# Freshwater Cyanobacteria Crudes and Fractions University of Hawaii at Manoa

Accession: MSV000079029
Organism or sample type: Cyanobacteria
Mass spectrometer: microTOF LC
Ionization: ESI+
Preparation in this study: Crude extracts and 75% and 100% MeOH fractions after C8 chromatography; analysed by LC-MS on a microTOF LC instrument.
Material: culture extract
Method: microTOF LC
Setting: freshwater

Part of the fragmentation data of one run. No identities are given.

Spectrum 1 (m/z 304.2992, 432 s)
112.8771 | 12; 212.2435 | 44; 213.2476 | 6; 219.0958 | 6; 219.1713 | 17; 220.1065 | 11; 233.1465 | 15; 237.0855 | 5; 243.0976 | 7; 245.1124 | 28; 261.0725 | 15; 266.1750 | 7; 277.1325 | 18; 288.1704 | 17; 300.1855 | 8; 304.3015 | 100

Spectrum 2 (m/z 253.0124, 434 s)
151.0132 | 8; 166.0490 | 8; 175.0143 | 8; 201.0106 | 4; 215.0293 | 16; 216.0306 | 6; 218.0497 | 5; 234.7845 | 4; 235.9891 | 61; 236.8304 | 4; 236.9971 | 12; 237.1149 | 5; 237.2229 | 5; 237.9896 | 73; 238.1270 | 7; 238.9934 | 7; 239.9898 | 5; 251.0132 | 100; 253.0124 | 65

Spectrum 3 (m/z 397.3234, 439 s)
168.0601 | 17; 247.1626 | 17; 261.0725 | 13; 263.9540 | 10; 265.1152 | 13; 277.0158 | 10; 289.0585 | 17; 291.9267 | 10; 293.1915 | 15; 295.1923 | 25; 297.0241 | 16; 299.2033 | 12; 306.1233 | 15; 309.1308 | 17; 312.0629 | 13; 313.2013 | 19; 327.9693 | 14; 330.1664 | 19; 331.2096 | 19; 332.0687 | 11; 333.1731 | 12; 333.2662 | 26; 333.6853 | 10; 334.2444 | 15; 337.2111 | 13; 340.1273 | 24; 341.0615 | 13; 341.1910 | 10; 346.2254 | 10; 349.2566 | 12; 358.1277 | 14; 363.8564 | 23; 379.3151 | 100; 380.3170 | 56; 395.2064 | 15; 397.3210 | 11

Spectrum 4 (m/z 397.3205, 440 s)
154.0679 | 12; 167.0535 | 11; 174.9890 | 11; 194.9387 | 12; 196.9643 | 10; 198.8385 | 12; 225.0613 | 9; 231.0488 | 14; 247.9348 | 9; 249.2313 | 9; 255.0819 | 16; 259.1466 | 17; 260.9592 | 9; 263.1055 | 13; 275.0988 | 11; 283.1284 | 9; 299.1482 | 14; 302.8420 | 10; 309.0411 | 16; 309.9495 | 9; 310.9491 | 8; 313.2013 | 19; 315.0202 | 14; 317.1508 | 12; 317.9801 | 9; 331.2158 | 46; 340.0733 | 10; 348.1852 | 13; 348.8874 | 10; 349.2327 | 9; 353.1796 | 9; 357.0188 | 11; 379.3127 | 100; 380.3120 | 35; 381.3275 | 21; 397.3187 | 25

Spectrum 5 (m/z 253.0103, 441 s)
166.0498 | 10; 195.0990 | 16; 198.1200 | 12; 209.1069 | 10; 215.0386 | 12; 216.0455 | 19; 218.0403 | 21; 225.0231 | 10; 226.1432 | 14; 234.9995 | 6; 235.9919 | 78; 236.2715 | 6; 236.9897 | 29; 237.1346 | 10; 237.9878 | 100; 238.2057 | 5; 238.9899 | 14; 239.9833 | 17; 249.9564 | 7; 251.0130 | 80; 253.0084 | 70

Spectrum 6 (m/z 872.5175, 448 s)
261.9281 | 22; 267.0076 | 16; 301.2135 | 16; 349.6855 | 17; 390.2982 | 18; 391.2625 | 14; 471.1818 | 18; 487.2145 | 16; 495.0634 | 21; 502.2718 | 29; 507.7870 | 20; 529.1458 | 18; 537.7642 | 14; 539.2286 | 22; 548.4750 | 19; 552.1985 | 23; 559.3065 | 17; 565.0043 | 14; 568.0236 | 25; 576.0123 | 21; 576.5939 | 24; 603.1278 | 17; 608.6509 | 15; 611.2958 | 14; 617.7430 | 21; 618.0757 | 17; 620.3886 | 32; 633.6238 | 18; 683.6749 | 17; 729.9858 | 14; 785.1917 | 14; 796.1253 | 24; 809.9622 | 16; 853.0566 | 19; 869.5254 | 16; 872.5084 | 100

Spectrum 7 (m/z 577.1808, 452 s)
166.9793 | 16; 202.0966 | 20; 247.1225 | 25; 270.3407 | 26; 278.8862 | 14; 282.2710 | 19; 300.0750 | 16; 311.1265 | 31; 328.2464 | 17; 331.2212 | 23; 343.1248 | 20; 350.9642 | 16; 351.9899 | 21; 352.9683 | 49; 353.9900 | 17; 354.9655 | 31; 388.1542 | 20; 391.0986 | 24; 394.2818 | 15; 421.0489 | 15; 451.5486 | 21; 453.0534 | 19; 465.5120 | 17; 479.3391 | 16; 482.7784 | 32; 501.2294 | 20; 509.2532 | 14; 529.1660 | 19; 551.2253 | 16; 553.9976 | 17; 554.2977 | 16; 556.0098 | 25; 564.7316 | 15; 575.1839 | 66; 575.3795 | 21; 577.1815 | 100

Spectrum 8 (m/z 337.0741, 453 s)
168.0601 | 17; 194.0941 | 13; 201.0519 | 15; 207.0197 | 14; 207.1023 | 18; 208.1126 | 13; 224.0583 | 11; 225.0630 | 8; 226.0474 | 10; 226.1624 | 9; 236.1441 | 9; 236.9579 | 16; 249.1407 | 11; 260.1463 | 9; 264.1923 | 9; 265.0181 | 11; 266.9996 | 16; 267.1013 | 8; 269.0008 | 21; 276.1571 | 9; 278.2160 | 9; 283.0266 | 9; 284.0238 | 13; 285.0193 | 6; 286.0750 | 11; 288.7009 | 9; 299.0664 | 12; 300.0419 | 16; 301.0483 | 14; 302.0731 | 15; 302.2876 | 11; 303.1749 | 11; 309.1868 | 7; 331.2212 | 9; 335.1580 | 13; 337.0736 | 100

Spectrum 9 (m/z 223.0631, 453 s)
155.1140 | 15; 158.0093 | 9; 178.9707 | 9; 180.9672 | 14; 189.0393 | 8; 190.9979 | 100; 192.9945 | 10; 195.9725 | 9; 196.9698 | 18; 198.9889 | 20; 207.0338 | 42; 208.8674 | 4; 209.0138 | 51; 210.0208 | 14; 211.0194 | 10; 213.0057 | 8; 214.9825 | 9; 215.9744 | 11; 218.0026 | 11; 221.1481 | 10

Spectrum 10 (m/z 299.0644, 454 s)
189.0037 | 4; 190.9983 | 4; 196.9732 | 4; 209.0211 | 7; 210.0020 | 4; 212.9592 | 7; 215.0012 | 8; 215.1041 | 4; 217.9932 | 4; 223.0336 | 6; 225.0430 | 27; 226.0449 | 9; 227.0231 | 17; 228.0133 | 4; 228.9992 | 11; 231.0004 | 4; 247.0122 | 9; 248.9875 | 13; 249.9853 | 9; 250.9846 | 6; 253.0194 | 4; 265.0205 | 23; 266.0134 | 7; 266.9986 | 82; 267.9982 | 32; 268.9981 | 19; 270.0054 | 8; 276.1677 | 6; 281.0492 | 17; 282.0514 | 14; 283.0305 | 53; 284.0308 | 25; 285.0239 | 12; 286.0246 | 4; 297.1670 | 5; 299.0611 | 100

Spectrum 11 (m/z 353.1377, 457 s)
212.1135 | 29; 229.1053 | 34; 247.1225 | 78; 261.1343 | 47; 266.1384 | 46; 267.0076 | 49; 267.1430 | 42; 267.2680 | 42; 267.9980 | 31; 277.0901 | 31; 281.0407 | 19; 282.0355 | 39; 283.0426 | 25; 291.1213 | 34; 293.2788 | 25; 295.1923 | 34; 299.0652 | 100; 301.3020 | 34; 307.1502 | 36; 312.1530 | 39; 313.1223 | 29; 313.2013 | 29; 314.1383 | 22; 315.0768 | 53; 321.1936 | 36; 332.2197 | 37; 336.1701 | 32; 347.0324 | 34

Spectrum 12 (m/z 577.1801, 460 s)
201.0920 | 21; 223.1147 | 16; 237.9992 | 20; 242.2466 | 20; 264.0680 | 21; 271.1798 | 17; 282.1746 | 25; 282.2817 | 35; 293.8795 | 18; 301.2135 | 19; 309.0187 | 17; 309.2093 | 18; 312.9306 | 18; 313.0321 | 19; 318.1961 | 26; 325.2046 | 16; 332.2313 | 29; 333.0451 | 17; 334.1396 | 20; 350.9893 | 30; 352.9699 | 100; 353.2827 | 16; 353.9705 | 18; 354.9684 | 40; 355.1303 | 20; 367.1346 | 18; 393.1814 | 16; 403.1534 | 24; 465.2095 | 15; 498.0947 | 18; 513.1879 | 27; 541.1250 | 17; 547.7437 | 21; 551.1804 | 18; 575.1730 | 38; 577.1788 | 93

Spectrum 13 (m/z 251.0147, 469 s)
92.1168 | 11; 167.0617 | 10; 197.9675 | 9; 201.0287 | 12; 210.1037 | 17; 215.0407 | 14; 216.0587 | 10; 218.0874 | 5; 235.2243 | 5; 235.7721 | 5; 235.9856 | 73; 236.1148 | 17; 236.7519 | 5; 236.9835 | 26; 237.1051 | 14; 237.9870 | 56; 238.1172 | 5; 239.0920 | 11; 249.1508 | 9; 251.0133 | 100

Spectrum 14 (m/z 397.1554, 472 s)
154.0599 | 8; 245.1623 | 9; 245.9314 | 10; 253.1816 | 8; 275.1623 | 5; 279.0353 | 7; 280.9339 | 7; 282.2603 | 5; 295.2032 | 4; 296.1349 | 6; 300.9259 | 6; 321.2393 | 11; 321.3422 | 14; 331.2212 | 5; 340.1086 | 8; 353.9660 | 5; 355.2024 | 9; 367.2201 | 6; 369.1894 | 9; 379.1368 | 13; 379.3146 | 100; 380.3146 | 16; 381.2901 | 6; 381.3772 | 7; 386.9119 | 5; 394.7883 | 10; 395.3457 | 7

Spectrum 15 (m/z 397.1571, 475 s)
164.9919 | 24; 173.1304 | 15; 198.1111 | 13; 209.0332 | 18; 212.9033 | 7; 214.0116 | 15; 259.0846 | 23; 273.1569 | 11; 280.1758 | 19; 288.0514 | 13; 290.9147 | 7; 296.1788 | 13; 304.9311 | 7; 313.1449 | 12; 321.1137 | 7; 330.2822 | 7; 330.6530 | 7; 331.2328 | 14; 337.1409 | 12; 340.1086 | 10; 349.2089 | 14; 354.2179 | 18; 355.3465 | 7; 355.8634 | 23; 357.8262 | 9; 374.0432 | 8; 377.2661 | 10; 379.0529 | 6; 379.3134 | 100; 379.6613 | 7; 380.3120 | 41; 381.2999 | 15; 385.3712 | 7; 393.9528 | 13; 394.1426 | 15; 395.2570 | 17

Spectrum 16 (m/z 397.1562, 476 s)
211.1490 | 18; 215.9744 | 23; 216.9310 | 11; 220.1160 | 22; 237.9500 | 16; 240.0490 | 17; 243.1304 | 24; 246.9822 | 17; 251.9255 | 18; 257.0876 | 21; 265.1463 | 18; 271.9887 | 14; 279.0779 | 20; 282.1853 | 16; 296.2995 | 20; 313.2069 | 12; 316.6742 | 16; 316.9579 | 14; 323.1501 | 28; 331.2249 | 14; 335.2474 | 13; 340.1321 | 12; 346.0594 | 14; 353.1270 | 17; 359.1418 | 22; 366.0605 | 15; 368.1001 | 15; 369.7653 | 25; 375.1413 | 18; 379.3156 | 90; 380.3114 | 100; 381.2008 | 17; 381.3080 | 29; 389.0262 | 13; 391.2751 | 12; 395.3279 | 20

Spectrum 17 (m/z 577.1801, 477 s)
216.9873 | 7; 256.9688 | 8; 262.8987 | 7; 280.8698 | 6; 282.2832 | 13; 288.8742 | 6; 291.8940 | 10; 310.3087 | 8; 312.1981 | 9; 313.8672 | 8; 323.1272 | 6; 345.8341 | 9; 350.9666 | 37; 351.2010 | 11; 351.9660 | 11; 352.9673 | 48; 353.9810 | 14; 354.9647 | 30; 355.1423 | 7; 358.1519 | 6; 379.1483 | 10; 389.0213 | 6; 391.1112 | 6; 395.0923 | 7; 401.2486 | 12; 408.0189 | 6; 447.0222 | 9; 480.2885 | 6; 513.0146 | 7; 518.1384 | 9; 520.1027 | 10; 531.1034 | 9; 534.2121 | 7; 551.3301 | 7; 575.1779 | 38; 577.1762 | 100

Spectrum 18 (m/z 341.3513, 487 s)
203.0765 | 5; 213.8811 | 11; 221.0817 | 5; 225.1282 | 6; 231.0004 | 4; 239.2439 | 4; 240.2289 | 15; 247.0523 | 6; 258.9281 | 10; 260.1566 | 5; 262.9814 | 7; 277.0052 | 8; 282.0569 | 10; 289.0910 | 6; 292.9514 | 6; 293.1041 | 6; 294.3277 | 4; 296.2942 | 100; 297.3012 | 7; 316.1526 | 6; 318.1278 | 5; 323.2533 | 5; 324.2511 | 4; 339.1805 | 6; 341.3506 | 24

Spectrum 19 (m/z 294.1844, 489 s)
145.0263 | 7; 145.9027 | 5; 175.0733 | 20; 189.1264 | 15; 190.9719 | 7; 191.0600 | 16; 191.1481 | 11; 203.0880 | 9; 204.9521 | 16; 205.0830 | 18; 214.9171 | 5; 219.0958 | 15; 226.9011 | 5; 233.1469 | 16; 235.9972 | 17; 237.1346 | 17; 245.8115 | 7; 246.2114 | 5; 251.1268 | 18; 253.0802 | 18; 259.0576 | 8; 259.8380 | 5; 260.8974 | 7; 261.1510 | 100; 261.8455 | 5; 262.1480 | 22; 263.7055 | 5; 275.0565 | 12; 275.1834 | 14; 276.1685 | 16; 279.1524 | 11; 279.9091 | 7; 292.2862 | 4; 294.1855 | 13

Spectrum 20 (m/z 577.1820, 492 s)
111.9107 | 5; 199.9636 | 4; 222.1096 | 4; 230.9229 | 3; 238.0008 | 8; 239.9996 | 4; 255.0208 | 5; 275.9241 | 4; 276.8867 | 6; 280.8905 | 7; 282.2814 | 16; 289.8936 | 6; 290.1107 | 6; 295.9187 | 4; 304.0301 | 5; 325.1481 | 5; 329.2057 | 3; 335.9500 | 4; 350.9724 | 38; 351.9770 | 4; 352.9675 | 56; 353.9740 | 12; 354.9684 | 29; 355.9620 | 7; 357.1392 | 3; 360.9561 | 3; 419.4677 | 3; 457.9374 | 4; 485.9722 | 4; 518.1217 | 6; 539.7617 | 4; 560.1545 | 4; 560.8150 | 4; 568.2971 | 3; 575.1821 | 56; 577.1829 | 100

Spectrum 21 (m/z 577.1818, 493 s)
199.9636 | 2; 211.9557 | 3; 213.9836 | 4; 255.0268 | 4; 276.8817 | 3; 278.8731 | 4; 280.8838 | 4; 282.2770 | 13; 283.2797 | 5; 288.9934 | 2; 293.0387 | 3; 294.9514 | 2; 308.9139 | 2; 314.6583 | 3; 316.9124 | 3; 318.7079 | 2; 318.9166 | 3; 325.1471 | 3; 328.0039 | 2; 335.2941 | 2; 335.9518 | 2; 337.9333 | 3; 347.0799 | 2; 350.9668 | 26; 352.9699 | 38; 353.9725 | 5; 354.9662 | 20; 355.9652 | 4; 371.2008 | 2; 412.3438 | 2; 481.1551 | 3; 518.1135 | 3; 523.3751 | 3; 534.3401 | 3; 575.1820 | 42; 577.1806 | 100

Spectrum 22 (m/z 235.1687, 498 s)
179.1026 | 3; 206.9372 | 8; 219.1335 | 10; 235.1705 | 100

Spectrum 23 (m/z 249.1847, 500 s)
149.0534 | 12; 149.1546 | 11; 166.0498 | 12; 187.9273 | 6; 193.1185 | 14; 216.0571 | 13; 234.8138 | 5; 235.8895 | 6; 235.9904 | 100; 236.9971 | 18; 237.9893 | 11; 239.1117 | 10

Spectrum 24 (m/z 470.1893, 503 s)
117.9582 | 9; 215.0106 | 11; 231.0585 | 11; 242.9813 | 10; 245.0525 | 12; 248.0553 | 9; 258.9961 | 15; 262.9711 | 10; 275.0671 | 9; 284.9871 | 10; 305.9671 | 9; 315.8127 | 10; 324.0331 | 12; 329.2751 | 10; 351.1294 | 11; 369.1404 | 15; 374.6969 | 15; 387.1562 | 22; 393.0802 | 11; 403.1662 | 10; 405.1654 | 54; 406.1595 | 9; 407.1566 | 9; 412.3049 | 10; 416.6524 | 10; 418.0197 | 10; 423.1653 | 100; 424.3121 | 9; 428.1703 | 10; 437.1711 | 10; 443.1357 | 12; 446.1866 | 17; 447.1839 | 11; 451.1961 | 10; 459.8354 | 15; 465.1819 | 11

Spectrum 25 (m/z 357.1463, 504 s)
255.2041 | 10; 260.1463 | 19; 278.1522 | 7; 279.0566 | 5; 280.0691 | 9; 284.1268 | 11; 288.9826 | 10; 289.0584 | 9; 291.1321 | 7; 296.1678 | 14; 297.0900 | 11; 299.0738 | 8; 302.0881 | 11; 302.1656 | 16; 307.1725 | 7; 312.0967 | 8; 312.3107 | 9; 313.0772 | 14; 313.1731 | 11; 314.2852 | 10; 316.1526 | 7; 317.1991 | 14; 331.2065 | 6; 331.3024 | 14; 332.2233 | 12; 332.3126 | 15; 333.1870 | 12; 335.1248 | 17; 338.3475 | 9; 339.2627 | 10; 349.2565 | 9; 354.1699 | 18; 354.3831 | 12; 355.1903 | 7; 355.2901 | 18; 357.1452 | 100

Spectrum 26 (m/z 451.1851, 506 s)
192.1099 | 15; 207.0423 | 12; 219.0239 | 16; 244.0656 | 12; 258.9858 | 13; 260.1052 | 17; 261.1137 | 13; 266.9763 | 14; 268.0293 | 15; 277.0688 | 12; 281.1476 | 14; 290.1432 | 12; 299.0821 | 13; 323.0928 | 12; 335.1774 | 14; 337.0472 | 16; 351.1363 | 32; 369.1361 | 20; 384.0959 | 15; 387.1478 | 12; 390.1788 | 18; 401.6701 | 17; 403.1150 | 15; 405.1639 | 50; 406.1668 | 29; 407.1928 | 15; 411.1877 | 13; 414.1579 | 13; 416.6654 | 14; 420.1318 | 12; 421.1375 | 53; 423.1709 | 100; 424.1805 | 42; 426.1625 | 13; 427.1436 | 13; 444.1479 | 31

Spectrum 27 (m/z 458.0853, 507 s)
196.0796 | 11; 203.0583 | 6; 210.0883 | 30; 211.0993 | 5; 212.0299 | 6; 214.0862 | 5; 224.1095 | 6; 235.0998 | 9; 236.1020 | 9; 241.1367 | 5; 249.1147 | 5; 258.1318 | 9; 260.1071 | 13; 262.1572 | 10; 263.0227 | 5; 273.1453 | 7; 274.1270 | 8; 288.1380 | 5; 290.1538 | 100; 291.1601 | 14; 292.1554 | 10; 326.1321 | 37; 327.1335 | 15; 328.1237 | 17; 332.2080 | 6; 343.1483 | 5; 352.0704 | 16; 370.0951 | 12; 379.0840 | 16; 381.0872 | 5; 389.1761 | 8; 397.0956 | 5; 412.2053 | 6; 413.2018 | 5; 434.2173 | 5; 455.2949 | 8

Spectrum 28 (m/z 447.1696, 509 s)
169.0781 | 17; 173.0046 | 19; 223.0480 | 14; 232.0673 | 16; 255.1328 | 14; 266.2893 | 13; 277.1475 | 20; 301.1583 | 27; 302.1546 | 25; 303.1632 | 100; 311.1964 | 14; 320.1748 | 13; 321.1708 | 13; 340.0498 | 14; 347.2224 | 14; 355.0702 | 15; 361.1983 | 14; 367.1441 | 42; 369.1281 | 16; 378.1598 | 17; 379.0653 | 15; 383.1370 | 17; 385.1537 | 31; 402.1301 | 21; 402.7311 | 13; 403.1409 | 28; 405.1643 | 25; 419.1199 | 16; 420.1112 | 13; 421.1367 | 70; 422.1876 | 16; 423.1611 | 32; 430.3208 | 18; 439.1459 | 13; 444.1533 | 17; 445.3001 | 16

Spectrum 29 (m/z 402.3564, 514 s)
204.9795 | 5; 255.0615 | 4; 262.1551 | 5; 269.9320 | 4; 278.1734 | 4; 282.0569 | 4; 283.2614 | 100; 284.2721 | 18; 285.1377 | 6; 285.2669 | 4; 296.2007 | 6; 320.1548 | 5; 330.3131 | 6; 331.2096 | 4; 334.2500 | 4; 341.1910 | 6; 346.7712 | 4; 358.1518 | 6; 359.0018 | 6; 360.2661 | 5; 363.9293 | 4; 385.1084 | 5; 397.9610 | 6; 400.3170 | 6; 402.3564 | 22

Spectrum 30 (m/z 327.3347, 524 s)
142.0858 | 14; 182.0493 | 10; 201.2005 | 9; 207.0931 | 10; 210.0852 | 9; 215.1134 | 11; 225.0900 | 8; 235.1675 | 23; 238.2451 | 10; 239.2399 | 11; 243.0807 | 13; 245.1024 | 9; 249.1009 | 12; 259.0788 | 8; 263.0538 | 7; 264.0265 | 12; 264.9077 | 15; 270.0787 | 14; 279.1250 | 12; 282.1960 | 15; 283.0533 | 9; 284.0086 | 6; 285.2885 | 17; 295.0886 | 15; 300.1192 | 11; 304.1746 | 13; 305.1314 | 7; 308.1453 | 22; 309.0747 | 14; 310.3131 | 100; 311.1852 | 10; 311.3201 | 28; 312.2206 | 6; 312.3080 | 11; 313.1900 | 13; 325.3195 | 6
